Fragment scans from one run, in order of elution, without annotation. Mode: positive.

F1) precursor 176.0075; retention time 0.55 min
76.9970 Th, 196 / 78.0433 Th, 91 /
85.9923 Th, 157 / 86.0043 Th, 228 /
95.0086 Th, 1000 / 95.0473 Th, 84 /
96.0010 Th, 223 / 104.0120 Th, 668 /
105.0108 Th, 100 / 108.9926 Th, 108 /
116.0035 Th, 343 / 117.0183 Th, 56 /
133.0481 Th, 144 / 146.0066 Th, 162

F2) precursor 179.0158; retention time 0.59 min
97.0083 Th, 133 / 101.0023 Th, 1000 /
102.0006 Th, 59 / 111.9601 Th, 122 /
140.0094 Th, 108

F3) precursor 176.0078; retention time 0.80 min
77.9873 Th, 107 / 79.0200 Th, 72 /
86.0027 Th, 312 / 86.9873 Th, 139 /
87.9980 Th, 102 / 95.0076 Th, 1000 /
95.9967 Th, 87 / 102.9494 Th, 73 /
104.0132 Th, 413 / 105.0536 Th, 62 /
109.9824 Th, 88 / 116.0029 Th, 214 /
125.0062 Th, 98 / 146.0052 Th, 84

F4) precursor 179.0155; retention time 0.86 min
97.0111 Th, 121 / 99.0026 Th, 53 /
100.8541 Th, 39 / 100.9812 Th, 42 /
101.0018 Th, 1000 / 124.9883 Th, 71 /
140.0119 Th, 114 / 142.9778 Th, 191 /
157.0062 Th, 67 / 159.0072 Th, 238

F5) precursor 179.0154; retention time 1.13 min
78.4924 Th, 109 / 101.0046 Th, 1000 /
110.0114 Th, 83 / 132.4967 Th, 73 /
159.0081 Th, 143

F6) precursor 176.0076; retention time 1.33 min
77.0000 Th, 69 / 86.9767 Th, 74 /
95.0090 Th, 1000 / 104.0150 Th, 538 /
104.0471 Th, 48 / 105.0323 Th, 79 /
116.0072 Th, 90 / 116.9941 Th, 43 /
120.9469 Th, 74 / 125.0101 Th, 212 /
146.0026 Th, 78 / 161.0484 Th, 189

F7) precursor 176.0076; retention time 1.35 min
76.9909 Th, 102 / 86.0025 Th, 220 /
93.0298 Th, 70 / 95.0102 Th, 1000 /
102.0843 Th, 57 / 104.0137 Th, 401 /
108.0148 Th, 113 / 116.0046 Th, 112 /
133.0578 Th, 122 / 161.0451 Th, 207

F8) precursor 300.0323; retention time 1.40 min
79.0185 Th, 109 / 79.0532 Th, 127 /
93.0698 Th, 420 / 107.0136 Th, 156 /
107.0861 Th, 313 / 121.1019 Th, 142 /
127.0387 Th, 101 / 135.1161 Th, 192 /
149.1324 Th, 1000 / 153.0201 Th, 239 /
176.9909 Th, 112 / 205.1960 Th, 460 /
263.0133 Th, 108 / 291.0221 Th, 260

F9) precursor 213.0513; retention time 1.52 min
86.0019 Th, 371 / 95.0085 Th, 1000 /
104.0114 Th, 451 / 116.0029 Th, 105 /
146.0083 Th, 125

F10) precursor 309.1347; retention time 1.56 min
81.0322 Th, 284 / 97.0660 Th, 248 /
111.0427 Th, 374 / 113.0589 Th, 476 /
127.0368 Th, 224 / 139.0751 Th, 308 /
139.1126 Th, 169 / 141.0534 Th, 257 /
151.1128 Th, 315 / 155.1068 Th, 234 /
181.0856 Th, 632 / 195.1014 Th, 393 /
213.1121 Th, 240 / 231.1230 Th, 1000

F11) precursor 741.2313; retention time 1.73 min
112.0748 Th, 69 / 199.0135 Th, 54 /
201.0322 Th, 48 / 216.0046 Th, 46 /
217.0212 Th, 46 / 225.0317 Th, 49 /
269.0486 Th, 45 / 370.0815 Th, 78 /
371.1052 Th, 41 / 398.0817 Th, 111 /
569.1553 Th, 123 / 570.1657 Th, 75 /
713.2672 Th, 64 / 741.2406 Th, 1000

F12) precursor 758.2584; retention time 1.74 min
153.0204 Th, 27 / 228.0412 Th, 26 /
299.0446 Th, 27 / 351.0421 Th, 26 /
370.0853 Th, 54 / 396.0771 Th, 28 /
398.0856 Th, 68 / 523.1574 Th, 24 /
568.1765 Th, 33 / 569.1664 Th, 115 /
741.0971 Th, 26 / 741.2396 Th, 1000 /
742.2463 Th, 295 / 743.2499 Th, 44

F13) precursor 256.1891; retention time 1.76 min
81.0691 Th, 97 / 95.0851 Th, 226 /
97.0677 Th, 67 / 98.9741 Th, 70 /
99.0479 Th, 81 / 102.0942 Th, 85 /
110.0744 Th, 70 / 112.1095 Th, 63 /
122.0941 Th, 234 / 140.1078 Th, 492 /
147.0081 Th, 77 / 158.1170 Th, 1000 /
178.0530 Th, 86 / 256.1918 Th, 437

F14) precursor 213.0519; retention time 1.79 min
79.0209 Th, 71 / 86.0052 Th, 100 /
88.8894 Th, 83 / 95.0068 Th, 1000 /
96.0090 Th, 136 / 100.9811 Th, 97 /
104.0132 Th, 126 / 165.9919 Th, 108 /
211.1174 Th, 53

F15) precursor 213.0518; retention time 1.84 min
86.0019 Th, 535 / 95.0088 Th, 1000 /
98.9765 Th, 122 / 104.0089 Th, 400 /
135.0834 Th, 111 / 159.0345 Th, 86 /
167.0573 Th, 98 / 185.0687 Th, 104 /
196.1299 Th, 86 / 197.0143 Th, 83

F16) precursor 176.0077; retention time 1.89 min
86.0016 Th, 1000 / 86.9915 Th, 334 /
94.9942 Th, 338 / 95.0097 Th, 661 /
96.9997 Th, 321 / 97.0891 Th, 148 /
104.0120 Th, 235 / 107.0056 Th, 353 /
116.0056 Th, 636 / 125.0100 Th, 640 /
146.0039 Th, 221

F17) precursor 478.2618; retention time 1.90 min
81.0354 Th, 113 / 111.0439 Th, 115 /
113.0613 Th, 177 / 127.0392 Th, 82 /
135.0805 Th, 63 / 139.0724 Th, 69 /
141.0502 Th, 163 / 151.1118 Th, 170 /
153.0224 Th, 62 / 167.1074 Th, 90 /
181.0820 Th, 271 / 195.1018 Th, 124 /
213.1116 Th, 162 / 231.1221 Th, 1000

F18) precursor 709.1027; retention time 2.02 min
79.0211 Th, 44 / 153.0188 Th, 1000 /
154.0230 Th, 34 / 305.0307 Th, 297 /
306.0345 Th, 48 / 457.0421 Th, 139

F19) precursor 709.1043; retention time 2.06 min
79.0196 Th, 41 / 153.0184 Th, 1000 /
154.0220 Th, 33 / 305.0288 Th, 219 /
457.0381 Th, 108

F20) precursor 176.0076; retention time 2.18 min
86.0066 Th, 47 / 86.9955 Th, 87 /
95.0081 Th, 1000 / 95.9986 Th, 205 /
104.0140 Th, 636 / 105.0086 Th, 46 /
108.9987 Th, 79 / 109.9866 Th, 47 /
116.0051 Th, 386 / 117.0043 Th, 49 /
118.9460 Th, 90 / 125.0104 Th, 265 /
146.0081 Th, 180 / 152.9859 Th, 35

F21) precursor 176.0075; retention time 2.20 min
76.9986 Th, 141 / 86.0039 Th, 95 /
86.9902 Th, 65 / 87.9154 Th, 54 /
87.9959 Th, 79 / 95.0083 Th, 1000 /
104.0140 Th, 414 / 116.0067 Th, 389 /
125.0095 Th, 254 / 146.0031 Th, 164

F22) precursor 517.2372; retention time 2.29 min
129.1028 Th, 254 / 146.0606 Th, 532 /
171.1132 Th, 115 / 174.0542 Th, 1000 /
202.0505 Th, 418 / 228.1336 Th, 404 /
290.1151 Th, 447 / 299.1709 Th, 214 /
347.1345 Th, 248 / 361.1547 Th, 193 /
418.1718 Th, 240 / 446.2026 Th, 160 /
489.2435 Th, 233 / 517.2429 Th, 231

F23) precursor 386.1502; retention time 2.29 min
111.0408 Th, 61 / 117.0232 Th, 117 /
134.0357 Th, 56 / 135.0446 Th, 80 /
145.0288 Th, 826 / 146.0557 Th, 89 /
154.9866 Th, 58 / 163.0396 Th, 68 /
172.9944 Th, 72 / 177.0563 Th, 1000 /
188.9687 Th, 81 / 244.9919 Th, 53 /
300.1720 Th, 100 / 327.1978 Th, 74

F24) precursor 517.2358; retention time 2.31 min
129.1016 Th, 218 / 146.0584 Th, 689 /
148.0399 Th, 156 / 157.0956 Th, 162 /
174.0563 Th, 1000 / 202.0496 Th, 343 /
228.1362 Th, 526 / 262.1175 Th, 150 /
290.1120 Th, 416 / 299.1728 Th, 176 /
347.1326 Th, 175 / 418.1710 Th, 282 /
489.2460 Th, 251 / 517.2389 Th, 258

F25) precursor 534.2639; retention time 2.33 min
129.1026 Th, 231 / 146.0596 Th, 580 /
174.0564 Th, 1000 / 191.0800 Th, 303 /
202.0504 Th, 411 / 228.1350 Th, 231 /
290.1121 Th, 443 / 297.1169 Th, 202 /
299.1740 Th, 197 / 418.1716 Th, 252 /
446.2023 Th, 223 / 489.2448 Th, 539 /
517.2433 Th, 896 / 518.2544 Th, 293

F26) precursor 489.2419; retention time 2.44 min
120.0427 Th, 578 / 129.1051 Th, 272 /
146.0591 Th, 819 / 163.0841 Th, 260 /
169.0602 Th, 214 / 174.0544 Th, 1000 /
199.0838 Th, 199 / 200.1386 Th, 256 /
227.0822 Th, 264 / 228.1344 Th, 483 /
262.1180 Th, 693 / 299.1752 Th, 232 /
443.2383 Th, 222 / 489.2474 Th, 227

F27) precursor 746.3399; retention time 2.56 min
130.0643 Th, 90 / 170.0630 Th, 49 /
262.1030 Th, 29 / 271.1088 Th, 48 /
280.1144 Th, 24 / 301.1231 Th, 24 /
454.7061 Th, 34 / 490.2306 Th, 33 /
504.2258 Th, 1000 / 504.7277 Th, 489 /
505.2252 Th, 167 / 505.7278 Th, 40 /
523.1890 Th, 45 / 541.2034 Th, 25

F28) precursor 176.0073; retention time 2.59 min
76.9980 Th, 57 / 77.9862 Th, 82 /
85.9589 Th, 66 / 86.0023 Th, 276 /
87.0439 Th, 67 / 90.9847 Th, 43 /
95.0088 Th, 1000 / 95.9961 Th, 69 /
97.0104 Th, 54 / 104.0142 Th, 452 /
116.0043 Th, 237 / 125.0111 Th, 43 /
137.0023 Th, 51 / 146.0085 Th, 103

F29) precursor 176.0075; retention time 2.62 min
86.0051 Th, 184 / 86.9914 Th, 171 /
87.9999 Th, 47 / 88.9351 Th, 38 /
95.0085 Th, 1000 / 95.1220 Th, 34 /
96.0069 Th, 150 / 104.0116 Th, 353 /
105.0191 Th, 40 / 116.0049 Th, 264 /
117.0039 Th, 51 / 125.0110 Th, 298 /
137.1399 Th, 37 / 146.0061 Th, 147

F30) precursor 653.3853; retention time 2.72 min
91.0540 Th, 488 / 93.0694 Th, 733 /
95.0483 Th, 670 / 105.0686 Th, 531 /
117.0688 Th, 591 / 119.0850 Th, 451 /
123.1180 Th, 575 / 131.0478 Th, 427 /
135.1171 Th, 383 / 145.1014 Th, 428 /
173.0600 Th, 693 / 423.2190 Th, 1000 /
545.3290 Th, 630 / 563.3387 Th, 818

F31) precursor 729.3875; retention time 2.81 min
86.0965 Th, 583 / 127.0499 Th, 184 /
144.0752 Th, 185 / 158.0613 Th, 238 /
172.0721 Th, 163 / 173.0713 Th, 521 /
199.1816 Th, 265 / 227.1748 Th, 197 /
241.0613 Th, 155 / 390.1411 Th, 329 /
616.3024 Th, 205 / 711.3755 Th, 221 /
712.3720 Th, 167 / 729.3956 Th, 1000

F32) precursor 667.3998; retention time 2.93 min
93.0691 Th, 561 / 95.0495 Th, 710 /
95.0858 Th, 833 / 107.0508 Th, 325 /
117.0707 Th, 794 / 119.0853 Th, 558 /
131.0492 Th, 1000 / 145.0621 Th, 429 /
147.0800 Th, 448 / 173.0598 Th, 608 /
441.2289 Th, 562 / 559.3429 Th, 574 /
577.3621 Th, 654 / 595.3692 Th, 883

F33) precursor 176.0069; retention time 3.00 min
86.0034 Th, 130 / 86.9956 Th, 129 /
87.9299 Th, 30 / 95.0082 Th, 1000 /
96.0020 Th, 81 / 97.0047 Th, 37 /
104.0145 Th, 476 / 105.0112 Th, 32 /
107.9888 Th, 64 / 116.0053 Th, 310 /
116.9921 Th, 51 / 125.0089 Th, 236 /
138.0299 Th, 72 / 146.0064 Th, 85

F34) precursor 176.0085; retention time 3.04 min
86.0043 Th, 201 / 86.9937 Th, 154 /
89.0043 Th, 53 / 95.0091 Th, 1000 /
95.9985 Th, 64 / 103.9980 Th, 76 /
104.0141 Th, 326 / 107.0030 Th, 51 /
109.9852 Th, 63 / 116.0058 Th, 383 /
118.9473 Th, 51 / 125.0122 Th, 69 /
137.0010 Th, 62 / 146.0016 Th, 87

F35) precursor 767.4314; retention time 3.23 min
119.0853 Th, 145 / 149.0624 Th, 135 /
181.1030 Th, 268 / 187.1540 Th, 319 /
195.1170 Th, 211 / 209.1329 Th, 226 /
215.1133 Th, 214 / 241.1957 Th, 168 /
269.1887 Th, 532 / 285.1848 Th, 205 /
297.1850 Th, 975 / 315.1965 Th, 1000 /
316.2045 Th, 213 / 375.2173 Th, 475

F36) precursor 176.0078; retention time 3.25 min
76.9968 Th, 62 / 86.0039 Th, 268 /
87.9311 Th, 61 / 95.0096 Th, 1000 /
95.9996 Th, 107 / 97.0089 Th, 65 /
104.0145 Th, 496 / 107.9897 Th, 61 /
108.8652 Th, 59 / 116.0044 Th, 144 /
116.1590 Th, 63 / 125.0093 Th, 149 /
137.0004 Th, 85 / 146.0051 Th, 194

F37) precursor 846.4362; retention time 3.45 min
81.0354 Th, 21 / 107.0850 Th, 106 /
111.0426 Th, 47 / 119.0856 Th, 1000 /
120.0892 Th, 80 / 129.0551 Th, 69 /
133.0629 Th, 25 / 135.0802 Th, 591 /
147.0644 Th, 39 / 281.1378 Th, 136 /
415.1581 Th, 34 / 415.2131 Th, 702 /
416.2181 Th, 139 / 432.2380 Th, 35

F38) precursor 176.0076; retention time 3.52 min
78.9970 Th, 82 / 79.0183 Th, 37 /
86.0045 Th, 295 / 95.0091 Th, 1000 /
95.9988 Th, 117 / 97.0025 Th, 95 /
103.9974 Th, 94 / 104.0145 Th, 399 /
104.1399 Th, 40 / 116.0053 Th, 415 /
117.0020 Th, 77 / 120.9610 Th, 39 /
125.0116 Th, 154 / 146.0111 Th, 172

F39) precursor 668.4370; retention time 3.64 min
81.0708 Th, 116 / 95.0860 Th, 119 /
98.9754 Th, 172 / 134.9960 Th, 136 /
191.1056 Th, 114 / 305.1476 Th, 172 /
344.2139 Th, 766 / 344.7147 Th, 300 /
347.2217 Th, 727 / 363.1871 Th, 283 /
364.1892 Th, 120 / 423.2060 Th, 1000 /
424.2100 Th, 249 / 506.3211 Th, 130

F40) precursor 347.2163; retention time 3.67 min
96.0441 Th, 118 / 166.9842 Th, 75 /
189.1663 Th, 60 / 192.0436 Th, 53 /
210.9704 Th, 73 / 221.0642 Th, 79 /
270.2833 Th, 59 / 347.2186 Th, 1000

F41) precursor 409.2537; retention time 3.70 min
114.9738 Th, 32 / 165.0571 Th, 56 /
167.1094 Th, 47 / 192.1375 Th, 40 /
209.1427 Th, 43 / 267.1367 Th, 47 /
274.1889 Th, 41 / 282.1656 Th, 53 /
297.1795 Th, 34 / 315.1980 Th, 60 /
349.2376 Th, 399 / 350.2345 Th, 109 /
365.2878 Th, 35 / 409.2595 Th, 1000

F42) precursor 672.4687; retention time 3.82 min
98.9766 Th, 164 / 171.1040 Th, 120 /
192.1125 Th, 271 / 201.1133 Th, 208 /
316.2220 Th, 305 / 316.7185 Th, 112 /
325.1740 Th, 169 / 345.2202 Th, 136 /
346.2303 Th, 1000 / 346.7310 Th, 268 /
347.2267 Th, 570 / 349.2398 Th, 460 /
365.2031 Th, 161 / 509.3603 Th, 115

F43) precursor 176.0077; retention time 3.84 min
77.0037 Th, 145 / 80.0256 Th, 73 /
86.0064 Th, 497 / 86.9948 Th, 103 /
95.0093 Th, 1000 / 97.0021 Th, 67 /
99.0041 Th, 110 / 104.0137 Th, 436 /
105.0083 Th, 41 / 116.0097 Th, 62 /
117.0046 Th, 92 / 125.0103 Th, 89 /
146.0130 Th, 86

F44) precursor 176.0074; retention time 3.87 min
83.9263 Th, 107 / 86.0037 Th, 221 /
86.9950 Th, 125 / 95.0089 Th, 1000 /
96.0014 Th, 217 / 97.0054 Th, 108 /
104.0156 Th, 724 / 115.9885 Th, 120 /
116.0070 Th, 318 / 118.0031 Th, 130 /
125.0124 Th, 467 / 126.0108 Th, 100 /
137.0044 Th, 98 / 146.0105 Th, 194

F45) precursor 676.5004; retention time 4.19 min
81.0703 Th, 100 / 109.1014 Th, 82 /
116.9869 Th, 120 / 153.0072 Th, 93 /
202.1216 Th, 199 / 318.2284 Th, 266 /
348.2435 Th, 1000 / 348.7469 Th, 191 /
349.2440 Th, 162 / 351.2517 Th, 618 /
367.2214 Th, 209 / 427.2381 Th, 213 /
512.3766 Th, 171 / 512.8583 Th, 80

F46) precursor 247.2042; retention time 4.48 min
79.0534 Th, 1000 / 81.0703 Th, 36 /
93.0678 Th, 77 / 94.0752 Th, 81 /
95.0494 Th, 263 / 105.0419 Th, 935 /
105.0708 Th, 87 / 107.0481 Th, 486 /
115.0399 Th, 85 / 117.0708 Th, 57 /
149.1299 Th, 61 / 161.0250 Th, 55 /
165.1630 Th, 73

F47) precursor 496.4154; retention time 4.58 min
107.0696 Th, 128 / 133.0831 Th, 165 /
177.1121 Th, 90 / 195.1127 Th, 74 /
239.1468 Th, 90 / 252.1219 Th, 76 /
265.1598 Th, 57 / 279.1219 Th, 72 /
282.2870 Th, 147 / 283.0990 Th, 50 /
283.1732 Th, 1000 / 284.1676 Th, 82 /
451.3632 Th, 47 / 479.3845 Th, 162

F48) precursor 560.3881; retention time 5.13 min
121.0980 Th, 29 / 162.1287 Th, 40 /
163.1164 Th, 29 / 190.1237 Th, 93 /
208.1273 Th, 28 / 236.1247 Th, 34 /
254.1406 Th, 60 / 388.2466 Th, 50 /
448.2737 Th, 60 / 449.2872 Th, 31 /
500.3662 Th, 103 / 501.3706 Th, 38 /
524.4944 Th, 28 / 560.3937 Th, 1000

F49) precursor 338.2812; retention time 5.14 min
109.1011 Th, 40 / 117.0708 Th, 34 /
118.0676 Th, 30 / 134.0970 Th, 1000 /
135.1002 Th, 65 / 136.1306 Th, 28 /
236.1446 Th, 49 / 246.1094 Th, 41 /
256.2646 Th, 289 / 257.2700 Th, 168 /
266.1849 Th, 105 / 267.1920 Th, 85 /
298.3095 Th, 212 / 338.2858 Th, 711

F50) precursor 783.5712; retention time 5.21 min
171.0016 Th, 22 / 258.1790 Th, 29 /
301.1408 Th, 66 / 365.1481 Th, 27 /
393.2976 Th, 1000 / 393.7062 Th, 20 /
394.3029 Th, 245 / 395.3023 Th, 21 /
413.2657 Th, 511 / 414.2661 Th, 77

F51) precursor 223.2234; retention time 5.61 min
79.0243 Th, 79 / 83.0842 Th, 83 /
91.0527 Th, 155 / 94.0749 Th, 175 /
95.0480 Th, 80 / 106.0727 Th, 88 /
107.0841 Th, 154 / 108.0882 Th, 301 /
119.0602 Th, 101 / 123.1123 Th, 80 /
136.1219 Th, 101 / 149.1315 Th, 287 /
150.1360 Th, 1000 / 206.1978 Th, 103

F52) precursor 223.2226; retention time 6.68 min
91.0540 Th, 321 / 92.0552 Th, 240 /
93.0705 Th, 129 / 105.0529 Th, 191 /
106.0728 Th, 287 / 107.0865 Th, 204 /
108.0918 Th, 149 / 109.0999 Th, 181 /
121.1000 Th, 138 / 136.1270 Th, 134 /
143.0358 Th, 143 / 149.1349 Th, 486 /
150.1380 Th, 1000 / 206.1924 Th, 385

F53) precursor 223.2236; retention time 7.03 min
81.0680 Th, 219 / 82.0727 Th, 153 /
93.0718 Th, 338 / 94.0732 Th, 292 /
95.0868 Th, 278 / 106.0500 Th, 174 /
106.0738 Th, 325 / 107.0876 Th, 262 /
108.0903 Th, 546 / 121.1015 Th, 112 /
149.1346 Th, 454 / 150.1357 Th, 1000 /
163.1476 Th, 125 / 206.2043 Th, 245

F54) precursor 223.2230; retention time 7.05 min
79.0548 Th, 97 / 81.0689 Th, 193 /
106.0736 Th, 368 / 107.0855 Th, 507 /
108.0898 Th, 249 / 120.0645 Th, 104 /
121.1083 Th, 110 / 122.1015 Th, 78 /
135.1169 Th, 193 / 149.1330 Th, 121 /
150.1387 Th, 1000 / 151.1429 Th, 122 /
206.2010 Th, 486 / 223.2262 Th, 179

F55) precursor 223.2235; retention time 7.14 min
79.0569 Th, 194 / 92.0593 Th, 195 /
93.0726 Th, 163 / 94.0733 Th, 202 /
95.0490 Th, 147 / 96.0931 Th, 173 /
105.0450 Th, 246 / 107.0858 Th, 361 /
108.0901 Th, 615 / 121.1003 Th, 232 /
122.1068 Th, 169 / 135.1171 Th, 123 /
150.1351 Th, 1000 / 206.2018 Th, 400

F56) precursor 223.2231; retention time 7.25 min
77.0408 Th, 86 / 82.0731 Th, 105 /
91.0570 Th, 397 / 92.0592 Th, 114 /
105.0455 Th, 140 / 107.0866 Th, 278 /
108.0884 Th, 470 / 110.0659 Th, 92 /
110.1063 Th, 103 / 122.1073 Th, 191 /
148.1203 Th, 109 / 149.1350 Th, 632 /
150.1376 Th, 1000 / 206.1973 Th, 146

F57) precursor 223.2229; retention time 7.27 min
81.0707 Th, 239 / 91.0553 Th, 154 /
94.0730 Th, 252 / 96.0921 Th, 222 /
107.0845 Th, 170 / 121.1006 Th, 331 /
122.1065 Th, 206 / 124.1249 Th, 126 /
135.1214 Th, 134 / 136.1235 Th, 129 /
149.1322 Th, 162 / 150.1368 Th, 1000 /
164.1545 Th, 218 / 206.2023 Th, 182

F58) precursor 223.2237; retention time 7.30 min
79.0554 Th, 129 / 80.0597 Th, 114 /
81.0718 Th, 113 / 82.0752 Th, 136 /
91.0553 Th, 180 / 93.0681 Th, 209 /
94.0722 Th, 124 / 106.0743 Th, 229 /
107.0852 Th, 114 / 108.0903 Th, 302 /
136.1236 Th, 332 / 149.1332 Th, 263 /
150.1357 Th, 1000 / 206.1989 Th, 560

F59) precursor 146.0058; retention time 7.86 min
86.9958 Th, 84 / 90.9478 Th, 198 /
97.9858 Th, 86 / 98.9647 Th, 103 /
104.0172 Th, 83 / 106.9238 Th, 105 /
108.9605 Th, 279 / 114.9177 Th, 91 /
116.9086 Th, 353 / 124.9368 Th, 115 /
130.9637 Th, 94 / 132.9288 Th, 176 /
134.9218 Th, 1000 / 135.9361 Th, 115

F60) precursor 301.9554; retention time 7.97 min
118.9279 Th, 294 / 119.0045 Th, 186 /
119.9315 Th, 152 / 133.9536 Th, 157 /
134.9592 Th, 293 / 135.9562 Th, 370 /
136.9352 Th, 172 / 152.9474 Th, 156 /
152.9677 Th, 153 / 155.0244 Th, 260 /
161.9488 Th, 153 / 165.0087 Th, 296 /
223.9454 Th, 1000 / 241.9579 Th, 189

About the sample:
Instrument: Maxis II HD Bruker q-TOF
Study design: A spectral library of natural product standards from the NIH NGC collection, analysed by untargeted LC-MS/MS in positive ionization mode. Each run is a pooled well of pure compounds from a 96-well plate, so there are no experimental groups to compare.
Preparation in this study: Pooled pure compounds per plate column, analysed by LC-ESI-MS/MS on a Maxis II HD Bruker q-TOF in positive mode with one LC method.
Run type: standard
Project: NIH NGC Natural Products 2406 Standards analyzed by untargeted LC-MS/MS in positive ionization mode - part 1
Tags: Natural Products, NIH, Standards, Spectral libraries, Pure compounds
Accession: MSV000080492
